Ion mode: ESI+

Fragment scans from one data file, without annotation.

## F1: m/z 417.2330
Product m/z	abundance
71.0686	489
74.0242	485
74.0609	3672
84.0450	4111
84.0816	9906
88.0400	956
102.0556	3601
109.0294	407
110.0718	1571
120.0818	9999
121.0830	678
129.1031	5917
155.0829	374

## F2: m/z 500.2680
Product m/z	abundance
57.0708	516
70.0658	5346
74.0607	798
84.0449	1106
84.0815	2494
84.9604	5458
86.0971	9999
87.1000	290
88.0398	220
89.0604	870
102.0557	774
102.1283	256
110.0719	399
120.0817	2619
129.1031	1465
133.0869	515
136.0688	483
153.0559	352
166.0880	227

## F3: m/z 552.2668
Product m/z	abundance
57.0708	945
84.9604	9999
88.0398	403
89.0604	1594
101.0721	200
102.0557	1418
102.1283	470
109.0294	226
110.0719	731
120.0817	4797
121.0827	319
129.1031	2683
133.0869	943
136.0688	886
153.0559	646
166.0880	415
283.2645	230

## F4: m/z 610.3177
Product m/z	abundance
57.0708	420
70.0658	5146
74.0609	908
84.0450	1016
84.0816	2450
84.9604	5180
86.0971	9999
87.1000	283
88.0400	236
89.0603	868
102.0556	1017
110.0718	388
129.1031	1463
133.0867	508
136.0686	449
153.0560	358
166.0876	211

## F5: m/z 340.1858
Product m/z	abundance
86.0608	1119
116.0712	6606
131.0736	735
133.0862	9999
136.0716	6713
229.1538	514
283.2659	1555

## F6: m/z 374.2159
Product m/z	abundance
74.0241	1743
84.0450	9999
88.0399	615
101.0724	271
102.0558	1869
110.0719	1091
120.0816	8500
121.0808	578
129.0643	4282
155.0824	278
166.0873	495
203.1044	594

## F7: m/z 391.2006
Product m/z	abundance
120.0817	9999
166.0879	602
203.1044	543

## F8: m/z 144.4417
Product m/z	abundance
57.0709	5087
89.0603	9999
97.9698	9379
102.1283	2627
133.0872	2170

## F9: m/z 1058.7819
Product m/z	abundance
90.9770	9999
106.9513	1028
158.9652	3330
174.9391	238
226.9533	6806
242.9272	914
362.9290	522
430.9182	357

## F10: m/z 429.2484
Product m/z	abundance
120.0817	9999
166.0879	493
203.1044	543
245.1164	214

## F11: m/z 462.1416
Product m/z	abundance
70.0657	5605
84.0450	1198
84.0814	2580
84.9603	6064
86.0971	9999
87.1001	303
88.0399	233
102.0558	706
102.1283	318
110.0719	412
116.0708	355
120.0816	3210
121.0808	218
129.1031	1592
133.0869	573
136.0705	413
143.1191	207
166.0873	211
203.1044	225

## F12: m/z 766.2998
Product m/z	abundance
57.0708	573
70.0657	5888
84.0452	1153
84.0814	2610
84.9604	6157
86.0971	9999
87.1006	297
89.0605	930
102.1284	341
110.0718	433
116.0712	384
120.0817	4060
121.0766	218
129.1033	1586
133.0862	581
143.1186	222
166.0879	245
203.1044	220

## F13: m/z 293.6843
Product m/z	abundance
57.0707	873
71.0688	242
72.0813	6318
84.9604	9999
86.0610	267
89.0604	1662
102.1283	507
120.0816	6152
133.0859	889
143.1186	292
203.1043	314
245.1161	213

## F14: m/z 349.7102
Product m/z	abundance
57.0707	1420
70.0292	270
102.1283	825
120.0816	9999
203.1043	510
245.1161	347

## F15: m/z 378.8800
Product m/z	abundance
57.0707	562
70.0657	5991
84.0451	1158
84.0814	2536
84.9604	6430
86.0971	9999
87.1005	301
89.0604	1069
102.1283	326
110.0718	404
116.0716	344
120.0816	3957
129.1033	1566
133.0859	572
166.0879	238
203.1043	202

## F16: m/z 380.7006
Product m/z	abundance
71.0688	393
84.0451	2927
102.1283	825
120.0816	9999
121.0763	407
129.1033	3960
143.1186	475
203.1043	510

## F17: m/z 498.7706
Product m/z	abundance
57.0707	562
70.0657	5991
84.0451	1158
84.0814	2536
84.9604	6430
86.0971	9999
87.1005	301
89.0604	1069
102.1283	326
110.0718	404
116.0716	344
120.0816	3957
129.1033	1566
133.0859	572
166.0879	238
203.1043	202

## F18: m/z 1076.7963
Product m/z	abundance
90.9770	9999
106.9513	1028
158.9652	3330
174.9391	238
226.9533	6806
242.9272	914
362.9290	522
430.9182	357

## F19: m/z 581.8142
Product m/z	abundance
57.0707	562
70.0657	5991
84.0451	1158
84.0814	2536
84.9604	6430
86.0971	9999
87.1005	301
89.0604	1069
102.1283	326
110.0718	404
116.0716	344
120.0816	3957
129.1033	1566
133.0859	572
166.0879	238
203.1043	202

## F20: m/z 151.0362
Product m/z	abundance
69.0705	308
70.0291	387
74.0608	1036
84.0449	2751
88.0400	251
91.0550	392
102.0555	964
120.0816	9999
121.0779	427
129.1031	4238
130.0596	218
143.1183	413

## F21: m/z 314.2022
Product m/z	abundance
72.0814	6284
84.9604	6303
86.0971	9999
87.1004	333
89.0604	1110
110.0717	427
120.0816	3542

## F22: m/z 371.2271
Product m/z	abundance
120.0816	9999
203.1042	483
245.1148	490

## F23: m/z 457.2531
Product m/z	abundance
72.0814	9999
73.0847	239
120.0816	5639
121.0779	241
203.1042	273
245.1148	276

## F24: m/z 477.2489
Product m/z	abundance
72.0814	9999
73.0847	239
120.0816	5639
203.1042	273
245.1148	276

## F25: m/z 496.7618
Product m/z	abundance
70.0291	217
72.0814	9960
73.0847	238
84.9604	9999
87.1004	528
89.0604	1759
120.0816	5620
245.1148	275

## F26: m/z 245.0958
Product m/z	abundance
55.0550	430
72.0814	8983
73.0847	246
84.9604	6108
86.0971	9999
87.1004	293
110.0720	410
120.0817	2876
129.1031	1321
164.9871	610

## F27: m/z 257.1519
Product m/z	abundance
55.0551	400
72.0814	9999
73.0846	276
164.9871	506
229.1543	229
245.1144	200

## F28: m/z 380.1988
Product m/z	abundance
55.0551	400
72.0814	9999
73.0846	276
102.1286	320
110.0719	507
120.0817	3857
164.9871	506
245.1144	200

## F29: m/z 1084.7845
Product m/z	abundance
90.9770	9999
106.9513	1028
158.9652	3330
174.9391	238
226.9533	6806
242.9272	914
362.9290	522
430.9182	357

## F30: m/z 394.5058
Product m/z	abundance
55.0551	399
57.0707	654
70.0657	5663
72.0814	8383
73.0846	231
74.0608	310
84.0450	742
84.0815	2512
84.9604	6181
86.0972	9999
87.1005	298
89.0604	1067
102.0557	298
102.1286	269
110.0719	425
116.0716	359
120.0817	3235
129.1032	1348
133.0867	669

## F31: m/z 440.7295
Product m/z	abundance
55.0550	430
72.0814	8983
73.0847	246
84.0451	637
84.9604	6108
86.0971	9999
87.1004	293
89.0604	1061
110.0720	410
120.0817	2876
129.1031	1321

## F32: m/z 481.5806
Product m/z	abundance
55.0550	430
57.0707	601
70.0657	5771
72.0814	8983
73.0847	246
84.0816	2600
84.9604	6108
86.0971	9999
87.1004	293
89.0604	1061
102.1285	260
110.0720	410
116.0714	374
129.1031	1321
133.0868	516
136.0759	379
164.9871	610
229.1552	221

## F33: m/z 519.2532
Product m/z	abundance
70.0288	231
70.0657	9999
71.0692	281
116.0714	649
132.1017	256
136.0759	657
229.1552	383

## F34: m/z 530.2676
Product m/z	abundance
102.1286	831
120.0817	9999
133.0867	2071
136.0745	969
166.0880	379

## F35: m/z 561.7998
Product m/z	abundance
55.0550	430
57.0707	601
70.0657	5771
72.0814	8983
73.0847	246
74.0607	283
84.0451	637
84.0816	2600
84.9604	6108
86.0971	9999
87.1004	293
89.0604	1061
102.0561	251
102.1285	260
110.0720	410
116.0714	374
120.0817	2876
129.1031	1321
133.0868	516
164.9871	610
229.1552	221

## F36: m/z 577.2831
Product m/z	abundance
55.0551	704
70.0292	280
70.0657	9999
71.0692	242
74.0608	548
84.0450	1308
84.0815	4436
102.0557	525
110.0719	751
116.0716	633
120.0817	5712
121.0762	233
129.1032	2379
245.1144	297

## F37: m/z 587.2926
Product m/z	abundance
70.0292	5751
72.0814	8285
84.0450	3215
84.9604	6108
86.0604	9999
87.1005	295
110.0719	420
116.0716	355
129.1032	1332
164.9871	419

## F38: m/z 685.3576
Product m/z	abundance
55.0551	394
72.0814	8285
73.0846	228
84.9604	6108
86.0604	9999
87.1005	295
110.0719	420
120.0817	3195
129.1032	1332
164.9871	419

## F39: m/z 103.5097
Product m/z	abundance
55.0550	355
72.0814	8744
73.0847	214
84.0816	2605
84.9604	6401
86.0971	9999
87.1003	312
89.0605	1022

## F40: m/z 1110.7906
Product m/z	abundance
90.9770	9999
106.9513	1028
158.9652	3330
174.9391	238
226.9533	6806
242.9272	914
362.9290	522
430.9182	357

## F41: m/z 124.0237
Product m/z	abundance
55.0550	355
72.0814	8744
73.0847	214
86.0971	9999
87.1003	312
102.1285	329
110.0721	386
120.0817	2956

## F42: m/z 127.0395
Product m/z	abundance
55.0550	405
72.0814	9999
73.0847	245
110.0721	441
120.0817	3379

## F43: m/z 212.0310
Product m/z	abundance
55.0550	355
57.0708	600
70.0657	6074
72.0814	8744
73.0847	214
74.0606	249
84.0452	632
84.0816	2605
84.9604	6401
86.0971	9999
87.1003	312
89.0605	1022
102.0558	245
102.1285	329
110.0721	386
116.0713	352
120.0817	2956
129.1033	1340
133.0868	561
136.0766	523
164.9868	670

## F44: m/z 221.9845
Product m/z	abundance
55.0550	355
57.0708	600
70.0657	6074
72.0814	8744
73.0847	214
74.0606	249
84.0452	632
84.0816	2605
84.9604	6401
86.0971	9999
87.1003	312
89.0605	1022
102.0558	245
102.1285	329
110.0721	386
116.0713	352
120.0817	2956
129.1033	1340
131.0817	202
133.0868	561
136.0766	523
164.9868	670

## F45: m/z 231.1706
Product m/z	abundance
55.0550	355
72.0814	8744
73.0847	214
86.0971	9999
87.1003	312
110.0721	386
120.0817	2956
129.1033	1340
136.0766	523
164.9868	670
229.1558	334

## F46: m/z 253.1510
Product m/z	abundance
55.0550	355
57.0708	600
70.0657	6074
72.0814	8744
73.0847	214
84.0816	2605
84.9604	6401
86.0971	9999
87.1003	312
89.0605	1022
102.1285	329
116.0713	352
131.0817	337
133.0868	561
136.0766	523
164.9868	670
229.1558	334

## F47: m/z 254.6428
Product m/z	abundance
55.0550	355
57.0708	600
70.0657	6074
72.0814	8744
73.0847	214
84.0452	632
84.0816	2605
84.9604	6401
86.0971	9999
87.1003	312
89.0605	1022
102.0558	245
102.1285	329
110.0721	386
116.0713	352
120.0817	2956
129.1033	1340
133.0868	561
136.0766	523
164.9868	670
229.1558	334

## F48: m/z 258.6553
Product m/z	abundance
55.0550	355
72.0814	8744
73.0847	214
84.0452	632
84.9604	6401
86.0971	9999
87.1003	312
102.0558	245
120.0817	2956
129.1033	1340
136.0766	523
164.9868	670
229.1558	334

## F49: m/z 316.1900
Product m/z	abundance
55.0550	405
72.0814	9999
73.0847	245
89.0605	1169
102.1285	376
133.0868	641
164.9868	767
229.1558	382

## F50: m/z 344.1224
Product m/z	abundance
55.0550	355
72.0814	8744
73.0847	214
84.9604	6401
86.0971	9999
87.1003	312
89.0605	1022
102.1285	329
110.0721	386
129.1033	1340
133.0868	561
136.0766	523
164.9868	670
229.1558	334

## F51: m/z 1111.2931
Product m/z	abundance
90.9770	9999
106.9513	1028
158.9652	3330
174.9391	238
226.9533	6806
242.9272	914
362.9290	522
430.9182	357

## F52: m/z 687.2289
Product m/z	abundance
55.0553	245
72.0813	6518
86.0970	9999
87.1003	285
89.0603	1149
102.1284	323
110.0720	380
133.0865	600
136.0767	540
164.9868	352
229.1556	274

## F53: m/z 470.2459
Product m/z	abundance
89.0605	9999
132.1012	1327

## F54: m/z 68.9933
Product m/z	abundance
55.0550	5908
57.0708	9999

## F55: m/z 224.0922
Product m/z	abundance
55.0551	292
72.0814	7782
74.0606	216
84.0452	639
86.0970	9999
87.1006	293
102.0554	262
102.1285	303
110.0721	404
120.0817	2986
129.1034	1243
133.0864	671
136.0766	518
164.9867	553

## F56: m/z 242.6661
Product m/z	abundance
55.0551	292
72.0814	7782
84.0816	2514
84.9604	6186
86.0970	9999
87.1006	293
89.0604	1019
102.1285	303
110.0721	404
116.0713	348
133.0864	671
136.0766	518
164.9867	553
229.1558	298

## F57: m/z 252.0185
Product m/z	abundance
55.0551	292
72.0814	7782
84.0816	2514
84.9604	6186
86.0970	9999
87.1006	293
89.0604	1019
102.0554	262
102.1285	303
110.0721	404
116.0713	348
120.0817	2986
129.1034	1243
133.0864	671
136.0766	518
164.9867	553
229.1558	298

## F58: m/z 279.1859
Product m/z	abundance
60.0459	3825
87.0568	9999
115.0546	3249
127.0886	2981
130.0870	7724
147.0778	1028
156.0797	4328
159.0869	3613
167.0914	4619
219.1180	635

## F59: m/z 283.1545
Product m/z	abundance
55.0553	278
72.0813	6518
84.9604	5737
86.0605	282
86.0970	9999
87.1003	285
89.0603	1149
102.0555	243
102.1284	323
110.0720	380
120.0816	2697
129.1035	1138
133.0865	600
136.0767	540
164.9868	352
229.1556	274

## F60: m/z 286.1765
Product m/z	abundance
55.0551	375
72.0814	9999
73.0849	246
102.1285	389
110.0721	520
120.0817	3838
131.0819	2024
133.0864	862
164.9867	711
166.0878	233
229.1558	383

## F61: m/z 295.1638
Product m/z	abundance
72.0813	6518
86.0605	229
86.0970	9999
87.1003	285
102.1284	323
110.0720	380
120.0816	2697
131.0820	3874
133.0865	600
136.0767	540
218.1139	584
229.1556	274

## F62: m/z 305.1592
Product m/z	abundance
55.0553	376
72.0813	9999
73.0850	230
86.0605	352
131.0820	5942
133.0865	921
136.0767	829
164.9868	539
218.1139	896
229.1556	420

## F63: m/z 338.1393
Product m/z	abundance
55.0551	375
72.0814	9999
73.0849	246
102.0554	336
110.0721	520
120.0817	3838
129.1034	1597
131.0819	2024
166.0878	233
229.1558	383
